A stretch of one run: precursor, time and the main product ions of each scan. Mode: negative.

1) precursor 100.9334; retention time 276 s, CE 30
Dominant, over 33%: [100.9334]
Minor, up to 8%: [73.0294]

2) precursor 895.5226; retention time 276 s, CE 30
Dominant, over 33%: [487.2336]
Intermediate, 8 to 33%: [487.3058]
Minor, up to 8%: [488.2371]

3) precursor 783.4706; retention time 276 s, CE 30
Dominant, over 33%: [295.2273; 375.1834]
Intermediate, 8 to 33%: [183.1392; 293.2130; 605.4026; 737.4484]
Minor, up to 8%: [96.9595; 124.0938; 241.0125; 296.2299; 376.1882]

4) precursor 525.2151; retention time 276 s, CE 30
Dominant, over 33%: [116.9283; 152.9956]
Intermediate, 8 to 33%: [78.9589; 437.2654; 438.2697]
Minor, up to 8%: [80.9650; 96.9596; 153.9993; 171.0064; 283.2633]

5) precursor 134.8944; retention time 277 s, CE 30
Dominant, over 33%: [134.8943]
Minor, up to 8%: [117.9180]

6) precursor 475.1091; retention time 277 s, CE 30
Dominant, over 33%: [100.9334; 116.9283; 180.8901; 359.1309; 377.1416; 407.2794]
Intermediate, 8 to 33%: [164.8951; 322.0511; 341.1202; 375.1247; 386.0121; 395.1520; 429.2614]
Minor, up to 8%: [304.0401]

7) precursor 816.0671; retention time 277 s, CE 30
Dominant, over 33%: [407.2787]
Intermediate, 8 to 33%: [408.2824]
Minor, up to 8%: [425.2900]

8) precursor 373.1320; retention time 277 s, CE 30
Dominant, over 33%: [63.9623; 79.9573; 183.1387; 293.1750; 293.2124; 373.1295]
Intermediate, 8 to 33%: [80.9650; 96.9599; 189.0587; 245.0847; 263.0954; 275.2015; 291.1958; 355.1572]

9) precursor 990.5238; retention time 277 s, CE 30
Dominant, over 33%: [943.5156; 944.5179]
Minor, up to 8%: [104.9492; 925.5061; 926.5095; 942.5148; 945.5170]

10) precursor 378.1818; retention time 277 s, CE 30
Dominant, over 33%: [65.9582; 81.9530; 184.1422; 296.2305; 378.1852]
Intermediate, 8 to 33%: [63.9624; 79.9573; 98.9558; 183.1388; 294.2153; 298.2360; 360.1754]
Minor, up to 8%: [248.0834; 278.2211]

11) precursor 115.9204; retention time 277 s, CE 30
Dominant, over 33%: [115.9205]
Minor, up to 8%: [73.0293; 74.0246; 99.9257]

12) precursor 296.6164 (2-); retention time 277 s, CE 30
Dominant, over 33%: [296.6159]
Minor, up to 8%: [96.9599; 278.2203; 496.2723; 497.2773]

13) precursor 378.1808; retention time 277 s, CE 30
Dominant, over 33%: [65.9581; 81.9531; 184.1421; 296.2305; 378.1851]
Intermediate, 8 to 33%: [63.9623; 79.9573; 98.9555; 183.1387; 294.2145; 295.2269; 298.2360; 360.1743]
Minor, up to 8%: [297.2331]

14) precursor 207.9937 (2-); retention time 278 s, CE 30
Dominant, over 33%: [79.9573; 168.0154; 207.9935; 336.0303]
Intermediate, 8 to 33%: [121.0297; 168.5174; 200.9860; 256.0736]
Minor, up to 8%: [80.9651; 162.0488; 199.0063; 215.0033; 335.0248; 337.0331]

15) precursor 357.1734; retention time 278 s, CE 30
Dominant, over 33%: [79.9572; 357.1732]
Minor, up to 8%: [80.9651; 293.2121]

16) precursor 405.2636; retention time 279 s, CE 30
Dominant, over 33%: [405.2602]
Minor, up to 8%: [361.2739]

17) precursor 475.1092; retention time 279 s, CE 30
Dominant, over 33%: [100.9334; 101.9336; 116.9283; 180.8906; 360.1338; 378.1440]
Intermediate, 8 to 33%: [117.9286; 181.8905; 341.1200; 342.1226; 359.1320; 377.1413; 396.1554; 407.2751]

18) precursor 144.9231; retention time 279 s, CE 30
Dominant, over 33%: [100.9334]
Minor, up to 8%: [101.9334]

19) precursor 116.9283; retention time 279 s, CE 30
Dominant, over 33%: [116.9283]
Minor, up to 8%: [73.0294; 99.9257]

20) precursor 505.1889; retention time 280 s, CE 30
Dominant, over 33%: [487.1784; 505.1885]
Intermediate, 8 to 33%: [100.9334; 116.9283]
Minor, up to 8%: [425.1765; 443.1885; 459.1826; 469.1678; 488.1823]

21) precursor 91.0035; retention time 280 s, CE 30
Dominant, over 33%: [44.9981]

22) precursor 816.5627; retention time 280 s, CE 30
Dominant, over 33%: [407.2751; 408.2792]
Intermediate, 8 to 33%: [405.2638; 406.2672]
Minor, up to 8%: [409.2836]

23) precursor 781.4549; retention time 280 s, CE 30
Dominant, over 33%: [295.2270; 375.1828]
Intermediate, 8 to 33%: [183.1390]
Minor, up to 8%: [96.9600; 125.0246; 213.9175; 293.2132; 376.1853; 405.2659; 407.2784; 499.2928]

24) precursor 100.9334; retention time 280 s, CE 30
Dominant, over 33%: [100.9334]
Minor, up to 8%: [73.0294]

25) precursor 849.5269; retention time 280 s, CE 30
Dominant, over 33%: [405.2637]
Intermediate, 8 to 33%: [406.2645; 441.2412]
Minor, up to 8%: [405.3320; 407.2754; 442.3184]

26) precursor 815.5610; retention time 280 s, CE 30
Dominant, over 33%: [405.2634; 406.2667; 407.2761]
Minor, up to 8%: [408.2811]

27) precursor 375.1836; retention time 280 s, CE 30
Dominant, over 33%: [65.9581; 183.1387; 295.2269; 297.2333]
Intermediate, 8 to 33%: [63.9623; 79.9573; 81.9530; 184.1422; 185.1448; 193.0694; 247.0816; 293.2117; 296.2309; 359.1722]

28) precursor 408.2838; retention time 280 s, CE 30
Dominant, over 33%: [408.2809]
Minor, up to 8%: [96.9599]

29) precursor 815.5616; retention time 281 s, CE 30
Dominant, over 33%: [407.2767; 408.2812]
Intermediate, 8 to 33%: [405.2638; 406.2672]

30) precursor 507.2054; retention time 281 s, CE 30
Dominant, over 33%: [507.2029]
Intermediate, 8 to 33%: [489.1908]
Minor, up to 8%: [100.9334; 116.9283; 279.2323; 445.2008; 463.2125; 471.1826; 488.1783; 490.1971]

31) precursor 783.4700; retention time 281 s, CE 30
Dominant, over 33%: [295.2276; 375.1838]
Intermediate, 8 to 33%: [183.1394; 241.0119; 293.2126; 376.1875]
Minor, up to 8%: [245.0837; 245.1847; 259.0219; 296.2279; 357.1741; 375.2455; 377.2326; 405.2620]

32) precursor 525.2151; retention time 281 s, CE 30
Dominant, over 33%: [116.9283; 152.9956]
Intermediate, 8 to 33%: [437.2665; 438.2695]
Minor, up to 8%: [78.9589; 96.9603; 153.9987; 171.0066]

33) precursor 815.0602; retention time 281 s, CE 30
Dominant, over 33%: [405.2634; 406.2666; 407.2777]
Intermediate, 8 to 33%: [408.2814]

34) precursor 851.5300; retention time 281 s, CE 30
Dominant, over 33%: [405.2638]
Intermediate, 8 to 33%: [406.2680; 407.2782; 443.2438; 445.2598]
Minor, up to 8%: [123.9135; 152.9950; 249.8161; 370.4437; 375.1870; 441.2369; 807.4371]

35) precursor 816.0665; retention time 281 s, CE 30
Dominant, over 33%: [407.2777]
Intermediate, 8 to 33%: [405.2636; 406.2671; 408.2821]

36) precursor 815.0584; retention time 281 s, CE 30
Dominant, over 33%: [405.2635; 406.2668; 407.2783]
Intermediate, 8 to 33%: [408.2824]

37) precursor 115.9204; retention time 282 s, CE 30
Dominant, over 33%: [115.9204]
Minor, up to 8%: [99.9256]

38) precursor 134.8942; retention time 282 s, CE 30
Dominant, over 33%: [134.8943]
Minor, up to 8%: [117.9179]

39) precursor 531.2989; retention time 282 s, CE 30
Dominant, over 33%: [531.2982]
Minor, up to 8%: [59.0343]

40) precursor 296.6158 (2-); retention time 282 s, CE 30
Dominant, over 33%: [296.6161]
Minor, up to 8%: [96.9600; 496.2726; 497.2764]

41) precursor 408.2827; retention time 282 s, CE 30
Dominant, over 33%: [408.2813]
Minor, up to 8%: [96.9599]

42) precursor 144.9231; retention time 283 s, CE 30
Dominant, over 33%: [100.9334]
Minor, up to 8%: [101.9335]

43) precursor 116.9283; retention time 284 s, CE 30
Dominant, over 33%: [116.9283]
Minor, up to 8%: [73.0294; 99.9256]

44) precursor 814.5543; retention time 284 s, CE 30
Dominant, over 33%: [405.2635; 406.2670; 407.2788]
Intermediate, 8 to 33%: [408.2825]

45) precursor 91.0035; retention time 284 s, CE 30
Dominant, over 33%: [44.9981]

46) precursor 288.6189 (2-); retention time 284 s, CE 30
Dominant, over 33%: [288.6188]
Minor, up to 8%: [79.9572; 96.9599; 480.2785; 481.2879]

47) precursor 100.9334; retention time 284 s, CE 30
Dominant, over 33%: [100.9334]
Minor, up to 8%: [73.0293]

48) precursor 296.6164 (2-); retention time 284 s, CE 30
Dominant, over 33%: [296.6161]
Minor, up to 8%: [96.9600; 496.2734; 497.2723]

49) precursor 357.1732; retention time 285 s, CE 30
Dominant, over 33%: [79.9573; 357.1736]
Minor, up to 8%: [80.9651]

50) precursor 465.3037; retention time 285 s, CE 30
Dominant, over 33%: [465.3031]
Minor, up to 8%: [96.9599]

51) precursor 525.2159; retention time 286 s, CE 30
Dominant, over 33%: [116.9283; 152.9954]
Intermediate, 8 to 33%: [78.9589; 96.9599; 437.2664; 438.2697]
Minor, up to 8%: [153.9989; 171.0060]

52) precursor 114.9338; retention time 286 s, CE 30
Dominant, over 33%: [114.9338]
Minor, up to 8%: [97.9311; 99.9258]

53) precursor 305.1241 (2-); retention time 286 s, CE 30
Dominant, over 33%: [305.1239]
Minor, up to 8%: [67.9042; 96.9600; 97.6000; 182.3802; 225.0619; 272.2804; 513.2878; 514.2927; 596.2727]

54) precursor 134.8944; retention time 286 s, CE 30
Dominant, over 33%: [134.8943]
Minor, up to 8%: [134.8676; 134.9216]

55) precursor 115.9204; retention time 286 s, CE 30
Dominant, over 33%: [115.9205]
Minor, up to 8%: [74.0247; 99.9256]

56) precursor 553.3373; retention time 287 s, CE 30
Dominant, over 33%: [553.3391]
Minor, up to 8%: [96.9600; 102.9335; 116.9289; 164.0718; 417.1903; 445.2009; 459.1686; 461.1850; 462.1903; 463.1972; 479.2048; 507.1905; 508.1998]

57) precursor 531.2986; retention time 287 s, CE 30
Dominant, over 33%: [531.2982]
Minor, up to 8%: [59.0343; 463.3055; 485.2892]

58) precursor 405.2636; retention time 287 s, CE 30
Dominant, over 33%: [405.2627]
Minor, up to 8%: [387.2519]

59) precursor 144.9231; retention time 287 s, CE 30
Dominant, over 33%: [100.9334]
Minor, up to 8%: [101.9336; 144.9233]

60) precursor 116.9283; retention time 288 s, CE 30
Dominant, over 33%: [116.9283]
Minor, up to 8%: [73.0294; 99.9255]

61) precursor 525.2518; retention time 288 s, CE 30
Dominant, over 33%: [96.9599]
Intermediate, 8 to 33%: [152.9956; 438.2698; 525.2482]
Minor, up to 8%: [78.9589; 116.9283; 153.9987; 437.2669]

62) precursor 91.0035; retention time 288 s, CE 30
Dominant, over 33%: [44.9981]

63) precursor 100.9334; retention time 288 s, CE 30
Dominant, over 33%: [100.9334]
Minor, up to 8%: [73.0293]

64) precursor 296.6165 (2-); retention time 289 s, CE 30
Dominant, over 33%: [296.6161]
Minor, up to 8%: [96.9599; 496.2723; 497.2772]

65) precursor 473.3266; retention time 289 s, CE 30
Dominant, over 33%: [473.3270]
Intermediate, 8 to 33%: [405.2634]
Minor, up to 8%: [96.9600; 98.9390; 116.9283; 117.9286; 162.0228; 311.2204; 406.2697; 427.2480]

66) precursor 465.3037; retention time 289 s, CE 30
Dominant, over 33%: [465.3030]
Minor, up to 8%: [96.9600]

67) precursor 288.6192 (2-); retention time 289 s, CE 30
Dominant, over 33%: [288.6189]
Minor, up to 8%: [79.9572; 96.9599; 480.2789; 481.2847]

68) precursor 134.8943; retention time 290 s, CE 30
Dominant, over 33%: [134.8943]
Minor, up to 8%: [117.9180]

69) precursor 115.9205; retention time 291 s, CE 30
Dominant, over 33%: [115.9204]
Minor, up to 8%: [99.9256]

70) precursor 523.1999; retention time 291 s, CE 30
Dominant, over 33%: [96.9600; 116.9283; 152.9956; 442.2953; 443.2987]
Intermediate, 8 to 33%: [79.9573; 164.0713; 437.2677]
Minor, up to 8%: [78.9592; 80.9654; 165.0746; 410.1649; 411.1638; 487.3040]

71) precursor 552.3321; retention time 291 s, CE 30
Dominant, over 33%: [164.0713; 552.3319]
Intermediate, 8 to 33%: [165.0747; 404.2790; 405.2832; 445.1993; 461.1827; 507.1898]
Minor, up to 8%: [147.0447; 386.2693; 387.2737; 417.1919; 462.1848; 463.2027]

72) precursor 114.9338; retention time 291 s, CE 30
Dominant, over 33%: [114.9338]
Minor, up to 8%: [97.9312; 99.9257]

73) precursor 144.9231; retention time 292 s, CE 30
Dominant, over 33%: [100.9334]
Minor, up to 8%: [101.9336]

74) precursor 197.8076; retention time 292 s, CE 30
Dominant, over 33%: [162.8388; 197.8075]
Intermediate, 8 to 33%: [160.8419]
Minor, up to 8%: [151.0621]

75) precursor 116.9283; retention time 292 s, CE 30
Dominant, over 33%: [116.9283]
Minor, up to 8%: [73.0294; 99.9256]

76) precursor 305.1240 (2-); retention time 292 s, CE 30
Dominant, over 33%: [305.1240]
Minor, up to 8%: [70.1778; 79.9572; 96.9599; 185.3656; 199.0858; 202.8465; 225.0912; 513.2856; 560.9406]

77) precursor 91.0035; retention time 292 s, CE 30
Dominant, over 33%: [44.9981]

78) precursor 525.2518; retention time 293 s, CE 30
Dominant, over 33%: [96.9599; 152.9956; 525.2502]
Intermediate, 8 to 33%: [78.9589; 116.9283; 437.2664; 438.2702]
Minor, up to 8%: [117.9283; 118.9260; 153.9992; 171.0062]

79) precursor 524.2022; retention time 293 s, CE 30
Dominant, over 33%: [152.9955; 437.2664]
Intermediate, 8 to 33%: [78.9589; 96.9600; 116.9283; 117.9285]
Minor, up to 8%: [171.0058; 442.2954; 444.3005]

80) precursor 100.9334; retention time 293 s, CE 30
Dominant, over 33%: [100.9333]
Minor, up to 8%: [73.0293]

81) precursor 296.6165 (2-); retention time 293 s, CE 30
Dominant, over 33%: [296.6161]
Minor, up to 8%: [96.9599; 134.8943; 496.2726; 497.2831]

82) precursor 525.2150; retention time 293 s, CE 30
Dominant, over 33%: [116.9283; 152.9955]
Intermediate, 8 to 33%: [96.9599; 437.2663]
Minor, up to 8%: [78.9589; 117.9286; 438.2697]

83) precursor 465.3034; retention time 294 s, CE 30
Dominant, over 33%: [465.3033]
Intermediate, 8 to 33%: [96.9600]

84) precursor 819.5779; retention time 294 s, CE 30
Dominant, over 33%: [407.2792; 408.2825; 409.2851; 410.2879]
Intermediate, 8 to 33%: [411.2908]

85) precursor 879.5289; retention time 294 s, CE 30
Dominant, over 33%: [471.2398]
Intermediate, 8 to 33%: [471.3117]
Minor, up to 8%: [472.2435]

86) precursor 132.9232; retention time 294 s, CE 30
Dominant, over 33%: [115.9204; 132.9232]
Intermediate, 8 to 33%: [100.9334]
Minor, up to 8%: [116.9203]

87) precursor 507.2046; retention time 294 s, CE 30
Dominant, over 33%: [305.1240; 491.1973]
Intermediate, 8 to 33%: [100.9335; 116.9282; 281.2471; 447.2092; 473.1866; 490.1964]
Minor, up to 8%: [101.9334; 102.9319; 117.9282; 118.9264; 162.0229; 489.1915]

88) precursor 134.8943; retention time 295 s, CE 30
Dominant, over 33%: [134.8943]
Minor, up to 8%: [102.9314; 117.9178]

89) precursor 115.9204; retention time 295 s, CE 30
Dominant, over 33%: [115.9204]
Minor, up to 8%: [99.9256]

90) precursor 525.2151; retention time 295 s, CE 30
Dominant, over 33%: [96.9600; 116.9283; 117.9285; 118.9259]
Intermediate, 8 to 33%: [152.9955; 491.2053]
Minor, up to 8%: [98.9558; 99.9254; 119.0349; 154.9991; 165.0090; 473.1946; 474.6956; 490.1956]

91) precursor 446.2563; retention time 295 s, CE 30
Dominant, over 33%: [408.2829]
Intermediate, 8 to 33%: [120.0123; 407.2810; 410.2853]
Minor, up to 8%: [134.8190]

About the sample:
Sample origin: Mus musculus
Instrument: Thermo Orbitrap Exploris 120
Extract: 80% methanol-water
Time: 8 weeks
Strain: C57BL/6J
Material: ileal contents
Dose: 24 mg/kg
Treatment: sodium fluoride (gavage)
Study: High fluoride exposure disrupts the intestinal microbiota and induces intestinal barrier damage
